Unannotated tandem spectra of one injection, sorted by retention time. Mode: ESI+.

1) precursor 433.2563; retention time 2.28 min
377.1068:10
401.1667:4
415.2719:29
416.2769:100

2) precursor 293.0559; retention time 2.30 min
197.0266:39
215.0335:92
242.9786:13
260.9879:100
275.0098:59

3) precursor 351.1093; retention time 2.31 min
115.0944:8
126.0562:4
133.0845:7
143.0890:6
162.1113:9
163.1172:47
164.1238:38
166.1172:5
171.1204:31
191.0901:36
192.0963:100
192.1176:6
193.1021:51
210.1292:60
211.1343:20
253.7329:4
297.0833:4
303.3087:8
304.3160:23
344.1578:4

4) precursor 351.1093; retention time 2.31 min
163.0518:9
164.1849:4
171.1440:7
191.1589:4
192.1555:7
209.1253:4
210.1449:100
211.0907:54
212.0366:5
218.1682:9
263.2275:4
291.1535:4
293.0743:17
303.2907:11
304.3744:24
305.2120:6
308.2210:5
315.2491:5
319.2321:6
331.3527:32
332.4023:47
333.2315:50
334.0152:4

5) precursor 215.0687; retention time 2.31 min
71.0857:6
83.1032:18
97.0318:11
101.0951:24
119.0761:100
165.0498:11
197.0817:4

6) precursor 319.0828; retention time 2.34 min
133.1325:9
157.1247:15
162.1304:8
163.1923:11
164.1016:10
201.0369:12
219.1510:11
231.0246:9
243.1571:10
258.1195:10
259.1517:30
260.1097:7
261.1174:12
271.2202:10
272.2580:20
273.2243:20
275.0522:9
276.2135:18
277.3191:11
283.0986:15
286.0846:7
287.1390:9
291.1636:9
299.2776:9
300.2325:48
301.1610:100
302.1690:37
310.7259:7

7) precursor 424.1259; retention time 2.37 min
114.1250:7
132.0508:100
210.0521:6
406.3814:11
407.2307:4
415.2331:28
415.8483:13

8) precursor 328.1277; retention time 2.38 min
90.0662:9
114.0985:21
133.0432:52
134.1355:40
177.1030:17
178.1088:21
196.1159:4
221.1618:11
222.2124:26
239.2035:8
240.2269:13
268.1662:8
283.1934:20
284.1913:16
285.2112:7
292.2265:7
293.1335:8
296.1804:8
309.2945:5
310.1929:35
311.1605:100

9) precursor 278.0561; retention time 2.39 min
200.1994:5
220.1532:7
246.1038:5
260.1848:19
261.0343:100

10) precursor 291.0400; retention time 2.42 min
127.0179:5
165.0239:8
213.0415:77
259.0086:100
273.0349:11

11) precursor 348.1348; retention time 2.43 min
155.1753:9
162.0827:10
172.1471:9
184.1779:10
186.1077:9
208.1835:26
209.1629:33
221.2567:9
229.1828:23
235.1794:47
243.8044:12
255.1280:12
260.9180:27
270.3243:9
271.1355:11
289.2311:16
290.2472:13
301.3228:14
302.3244:16
312.1682:14
313.1968:40
315.1978:30
316.1341:68
329.4057:20
330.2330:81
331.2167:100
339.7203:19
340.3371:94

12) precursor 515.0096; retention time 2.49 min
104.9926:34
186.9962:100
268.9997:51

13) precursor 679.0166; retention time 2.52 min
104.9925:11
186.9962:49
268.9997:100

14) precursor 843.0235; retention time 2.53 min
515.0229:14
596.9720:4
679.0122:100
761.0511:38

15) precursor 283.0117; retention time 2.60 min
133.0563:54
177.1422:100
179.1247:6
195.1927:15
201.0756:8
208.2161:7
209.1562:5
221.1908:12
223.1231:26
225.1713:5
239.2706:9
247.1686:8
251.0432:9
265.2048:34

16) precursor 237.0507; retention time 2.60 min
104.0901:7
118.9360:29
123.1284:9
127.0982:5
137.0547:7
141.0996:5
163.1391:7
177.1241:11
179.1111:15
193.2192:4
205.0905:100
207.0581:6
209.2198:6
219.2455:42

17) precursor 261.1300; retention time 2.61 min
183.0742:94
225.1279:19
229.0052:100
243.2082:7

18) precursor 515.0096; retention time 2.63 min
104.9925:32
186.9960:100
268.9995:48

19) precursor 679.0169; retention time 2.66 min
104.9924:11
186.9960:49
268.9995:100

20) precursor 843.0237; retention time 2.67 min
515.0302:16
597.0087:4
678.1384:8
679.0506:100
761.0576:41

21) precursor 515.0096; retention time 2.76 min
104.9925:32
186.9961:100
268.9995:48

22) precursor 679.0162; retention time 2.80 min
104.9924:11
186.9960:49
268.9994:100

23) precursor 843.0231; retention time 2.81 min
514.9194:15
597.0528:4
678.9524:100
760.3398:5
761.0001:35

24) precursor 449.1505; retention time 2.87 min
260.9933:7
337.0250:54
393.0878:100
449.1483:11

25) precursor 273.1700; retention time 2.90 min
114.0667:1
133.0835:16
133.1079:1
174.1495:16
175.1530:4
196.1313:1
273.1683:100

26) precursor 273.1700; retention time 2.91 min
133.0708:27
173.1171:2
174.1979:4
175.1740:2
191.0440:2
198.0669:1
213.1480:2
215.0764:2
227.2402:10
231.1925:2
240.9635:3
245.0665:1
255.2625:22
256.3057:2
273.1719:100

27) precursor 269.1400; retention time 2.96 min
123.1226:11
181.2000:7
183.2011:4
186.9840:100
209.1404:24
211.2167:8
223.1759:6
227.1716:4
233.2336:11
237.0832:10
251.1551:57
252.2272:6

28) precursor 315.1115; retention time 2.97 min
133.0289:14
165.0807:15
169.1305:4
181.2137:5
187.1581:10
207.1215:5
209.1807:14
211.1474:8
217.1938:15
227.2107:13
233.1182:7
239.1626:6
244.2525:4
245.2580:7
255.1800:30
257.1254:6
269.1758:23
271.2181:7
272.2096:6
273.1385:11
279.2034:13
282.1606:6
283.1109:41
287.2790:12
297.1710:100
298.2667:16

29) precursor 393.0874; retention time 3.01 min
156.1495:11
184.1890:14
337.0487:100

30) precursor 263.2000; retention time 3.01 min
130.0629:48
174.1421:100
245.2370:9

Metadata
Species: Homo sapiens
MS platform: LTQ Velos ETD
This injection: method: lipidomics LC-MS/MS positive mode; material: cerebrospinal fluid; clinical group: reference population (no known metabolic disease)
Dataset: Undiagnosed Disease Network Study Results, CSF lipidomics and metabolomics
